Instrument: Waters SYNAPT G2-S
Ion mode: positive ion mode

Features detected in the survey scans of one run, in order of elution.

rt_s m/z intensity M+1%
304 242.889 1.2e2 -
304 279.866 8.9e1 -
304 284.237 4.6e2 -
304 172.127 4.0e2 -
304 130.960 3.4e2 -
304 172.971 2.7e2 -
304 261.128 2.4e2 -
304 192.159 2.2e2 -
304 181.983 1.8e2 -
304 138.983 1.7e2 -
306 198.935 2.2e2 -
306 88.975 1.5e2 -
306 191.915 1.4e2 -
306 96.965 1.2e2 -
307 116.970 4.1e2 -
307 199.177 3.4e2 -
307 98.979 2.2e2 -
307 112.046 2.1e2 -
307 153.992 2.0e2 -
307 93.967 1.9e2 -
307 194.949 1.4e2 -
307 154.978 2.2e2 -
307 125.959 1.6e2 -
307 241.880 9.7e1 -
308 171.144 5.9e2 -
308 192.155 4.1e2 -
308 277.126 2.1e2 -
308 275.886 1.5e2 -
308 241.035 1.4e2 -
309 209.978 2.7e2 -
309 177.942 1.7e2 -
309 125.101 3.6e2 -
309 122.054 2.9e2 -
309 126.981 2.8e2 -
309 413.273 2.6e2 -
309 151.917 2.1e2 -
310 141.978 5.7e2 -
310 485.369 5.2e2 39
310 126.967 2.5e2 -
310 163.032 2.2e2 -
310 264.900 1.5e2 -
311 131.924 4.1e2 -
311 243.180 2.1e2 -
311 313.908 1.8e2 -
312 145.029 3.3e2 -
312 138.967 2.7e2 -
312 124.949 1.5e2 -
312 282.904 1.3e2 -
312 144.075 4.2e2 -
312 195.999 3.0e2 -
312 170.090 2.8e2 -
312 233.077 2.6e2 -
312 152.973 2.5e2 -
312 218.103 2.3e2 -
312 127.950 2.2e2 -
312 220.052 2.1e2 -
312 130.001 2.1e2 -
312 115.958 1.7e2 -
313 158.083 2.6e2 -
313 258.885 2.1e2 -
313 156.957 2.0e2 -
313 232.886 1.8e2 -
314 232.152 6.6e2 -
314 144.986 1.9e2 -
314 115.000 1.9e2 -
314 280.873 1.5e2 -
314 195.120 3.3e2 -
314 179.102 2.3e2 -
314 101.958 1.8e2 -
316 183.108 3.8e2 -
316 130.002 3.1e2 -
316 86.011 2.3e2 -
316 246.862 1.8e2 -
317 209.927 2.6e2 -
317 197.124 1.8e2 -
317 218.106 1.8e2 -
317 140.954 1.4e2 -
317 97.984 1.3e2 -
317 208.940 1.1e2 -
317 173.044 4.2e2 -
317 189.017 3.0e2 -
317 181.929 2.8e2 -
317 284.294 2.5e2 -
317 141.931 2.4e2 -
318 140.962 2.6e2 -
318 136.107 2.0e2 -
318 136.070 1.4e2 -
318 70.934 1.3e2 -
319 179.986 2.6e2 -
319 89.933 1.7e2 -
319 194.949 1.6e2 -
319 187.090 5.3e2 -
319 89.064 2.0e2 -
319 82.006 1.5e2 -
320 186.144 4.5e2 -
320 229.139 4.0e2 -
320 218.924 3.0e2 -
320 154.976 2.5e2 -
320 215.087 1.5e2 -
321 192.936 4.3e2 -
321 142.961 2.1e2 -
321 140.990 1.6e2 -
321 183.091 1.4e2 -
322 268.910 3.5e2 -
322 112.949 2.7e2 -
322 112.962 2.5e2 -
322 192.158 2.4e2 -
322 270.916 1.5e2 -
322 201.070 1.5e2 -
322 347.822 1.5e2 -
322 201.884 9.7e1 -
322 280.871 3.0e2 -
322 194.002 2.2e2 -
322 98.964 2.1e2 -
322 172.147 1.9e2 -
322 115.973 1.8e2 -
323 208.107 3.9e2 -
323 99.962 3.3e2 -
323 199.094 2.0e2 -
323 138.981 1.8e2 -
324 114.961 3.0e2 -
324 181.980 2.2e2 -
324 190.937 1.6e2 -
324 151.917 1.4e2 -
324 177.123 5.0e2 -
324 192.945 2.6e2 -
324 193.926 2.4e2 -
324 103.949 2.3e2 -
324 141.102 1.8e2 -
324 158.956 1.6e2 -
324 144.985 1.2e2 -
324 135.038 1.2e2 -
325 183.109 3.4e2 -
325 284.205 1.7e2 -
325 218.102 1.6e2 -
325 235.024 3.0e2 -
326 125.980 6.0e2 -
326 192.155 5.0e2 -
326 277.104 4.6e2 -
326 485.369 3.9e2 -
326 243.181 2.5e2 -
326 233.072 1.6e2 -
328 239.147 6.4e2 -
328 140.997 2.7e2 -
328 218.136 2.7e2 -
328 275.108 2.2e2 -
328 70.935 1.8e2 -
329 284.237 5.4e2 -
329 166.952 3.1e2 -
329 101.958 1.9e2 -
329 122.091 1.5e2 -
330 93.967 2.9e2 -
330 152.974 2.5e2 -
330 86.012 1.6e2 -
330 86.946 1.2e2 -
331 277.100 5.4e2 -
331 157.998 3.6e2 -
331 139.957 3.0e2 -
331 133.080 2.7e2 -
331 131.997 2.6e2 -
331 136.915 1.8e2 -
331 280.874 1.6e2 -
332 214.138 2.1e2 -
332 246.863 2.0e2 -
332 231.117 1.8e2 -
333 183.959 3.1e2 -
333 196.000 2.2e2 -
333 156.959 1.7e2 -
334 114.963 3.4e2 -
334 135.983 1.8e2 -
334 192.942 5.1e2 -
334 142.957 2.4e2 -
334 219.171 1.5e2 -
334 184.880 1.2e2 -
335 110.002 2.6e2 -
335 140.988 1.7e2 -
335 222.124 1.2e2 -
336 130.059 2.4e2 -
336 133.921 2.3e2 -
336 88.006 1.4e2 -
337 140.961 3.2e2 -
337 136.107 2.1e2 -
337 134.936 1.8e2 -
337 204.099 1.3e2 -
337 97.985 2.5e2 -
337 231.121 2.5e2 -
337 174.123 1.9e2 -
337 209.979 1.6e2 -
337 191.913 1.5e2 -
337 350.896 1.1e2 -
338 272.879 3.1e2 -
338 82.007 2.4e2 -
338 215.122 2.0e2 -
338 136.918 1.6e2 -
338 194.938 1.5e2 -
339 268.909 3.7e2 -
339 174.145 2.8e2 -
339 218.106 2.4e2 -
339 99.961 2.4e2 -
339 184.990 2.2e2 -
